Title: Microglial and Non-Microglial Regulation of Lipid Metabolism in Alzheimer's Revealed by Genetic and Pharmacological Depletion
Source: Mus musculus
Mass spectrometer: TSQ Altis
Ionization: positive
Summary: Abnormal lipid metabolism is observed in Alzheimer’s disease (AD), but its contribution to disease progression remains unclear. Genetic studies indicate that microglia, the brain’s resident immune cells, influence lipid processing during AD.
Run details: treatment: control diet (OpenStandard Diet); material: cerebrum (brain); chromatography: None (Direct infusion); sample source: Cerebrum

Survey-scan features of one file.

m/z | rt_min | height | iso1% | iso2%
423.2 | 0.03 | 5.6e5 | 26 | -
462.3 | 0.03 | 3.6e5 | - | -
461.3 | 0.03 | 3.0e5 | - | -
594.4 | 0.03 | 1.3e5 | - | -
546.3 | 0.04 | 2.4e5 | - | -
394.2 | 0.04 | 2.3e5 | - | -
364.2 | 0.04 | 2.0e5 | - | -
362.2 | 0.04 | 1.7e5 | - | -
469.2 | 0.05 | 1.7e5 | - | -
468.1 | 0.05 | 1.6e5 | - | -
467.3 | 0.05 | 1.1e5 | - | -
343.2 | 0.07 | 6.8e5 | - | -
299.2 | 0.07 | 3.5e5 | - | -
206.1 | 0.07 | 2.3e5 | - | -
204.1 | 0.07 | 1.6e5 | - | -
569.3 | 0.07 | 1.2e5 | - | -
570.3 | 0.07 | 1.2e5 | 59 | -
300.1 | 0.07 | 1.2e5 | - | -
298.2 | 0.07 | 1.1e5 | - | -
441.3 | 0.08 | 7.9e5 | 33 | -
323.1 | 0.08 | 5.0e5 | - | -
440.4 | 0.08 | 2.2e5 | - | -
489.9 | 0.08 | 1.8e4 | - | -
419.3 | 0.09 | 1.1e6 | 21 | -
200.2 | 0.09 | 7.4e5 | - | -
415.3 | 0.09 | 7.1e5 | - | -
421.2 | 0.09 | 6.9e5 | 39 | -
414.4 | 0.09 | 6.1e5 | - | -
416.3 | 0.09 | 5.0e5 | 36 | 26
423.2 | 0.09 | 4.1e5 | 34 | -
287.1 | 0.09 | 3.8e5 | - | -
425.2 | 0.09 | 3.4e5 | 42 | -
428.2 | 0.09 | 6.3e4 | - | -
252.2 | 0.09 | 5.0e4 | - | -
499.2 | 0.09 | 4.6e4 | - | -
574.6 | 0.09 | 3.7e4 | - | -
319.1 | 0.11 | 8.5e5 | - | -
317.1 | 0.11 | 5.1e5 | - | -
560.3 | 0.11 | 3.7e5 | 45 | -
318.1 | 0.11 | 3.3e5 | - | -
559.3 | 0.11 | 3.0e5 | - | -
567.3 | 0.11 | 1.5e5 | - | -
568.3 | 0.11 | 1.3e5 | - | -
352.2 | 0.11 | 8.2e4 | - | -
400.7 | 0.11 | 6.4e4 | - | -
358.4 | 0.11 | 4.6e4 | - | -
503.9 | 0.11 | 4.3e4 | - | -
340.1 | 0.11 | 3.7e4 | - | -
599.6 | 0.11 | 2.9e4 | - | -
293.2 | 0.12 | 7.8e5 | - | -
544.4 | 0.12 | 4.7e5 | - | -
548.3 | 0.12 | 3.7e5 | 52 | 26
545.3 | 0.12 | 3.7e5 | - | -
552.4 | 0.12 | 3.5e5 | - | -
546.3 | 0.12 | 2.9e5 | - | -
553.3 | 0.12 | 2.1e5 | 33 | -
550.0 | 0.12 | 6.0e4 | - | -
392.5 | 0.12 | 3.1e4 | - | -
523.3 | 0.13 | 2.1e5 | - | -
524.3 | 0.13 | 1.3e5 | - | -
522.7 | 0.13 | 3.1e4 | - | -
371.2 | 0.15 | 6.4e5 | 22 | -
597.4 | 0.15 | 2.2e5 | - | -
586.0 | 0.15 | 3.5e4 | - | -
484.8 | 0.15 | 2.5e4 | - | -
418.5 | 0.15 | 1.5e4 | - | -
437.2 | 0.16 | 8.9e5 | 44 | -
439.4 | 0.16 | 8.7e5 | - | -
441.3 | 0.16 | 6.4e5 | 20 | -
434.4 | 0.16 | 5.6e5 | - | -
440.3 | 0.16 | 5.4e5 | - | -
333.2 | 0.16 | 3.8e5 | - | -
436.3 | 0.16 | 3.5e5 | - | -
435.3 | 0.16 | 3.1e5 | - | -
332.3 | 0.16 | 1.8e5 | - | -
444.3 | 0.16 | 5.6e4 | - | -
591.2 | 0.16 | 4.9e4 | - | -
542.5 | 0.16 | 3.1e4 | - | -
513.1 | 0.16 | 2.3e4 | - | -
535.4 | 0.17 | 2.8e5 | 41 | -
404.5 | 0.17 | 3.5e4 | - | -
475.1 | 0.17 | 2.9e4 | - | -
426.3 | 0.19 | 3.6e5 | - | -
427.3 | 0.19 | 2.5e5 | - | -
429.2 | 0.19 | 2.2e5 | - | -
428.3 | 0.19 | 2.2e5 | - | -
269.1 | 0.19 | 2.1e5 | - | -
431.2 | 0.19 | 1.3e5 | - | -
366.2 | 0.20 | 1.8e6 | - | -
367.2 | 0.20 | 8.9e5 | 15 | -
371.2 | 0.20 | 6.0e5 | - | -
369.2 | 0.20 | 4.9e5 | 34 | -
559.3 | 0.20 | 8.6e4 | - | -
554.4 | 0.20 | 5.3e4 | - | -
560.8 | 0.20 | 3.2e4 | - | -
446.6 | 0.20 | 1.8e4 | - | -
380.3 | 0.21 | 4.0e5 | - | -
554.7 | 0.21 | 3.4e4 | - | -
417.6 | 0.21 | 1.7e4 | - | -
458.4 | 0.23 | 3.0e5 | 44 | -
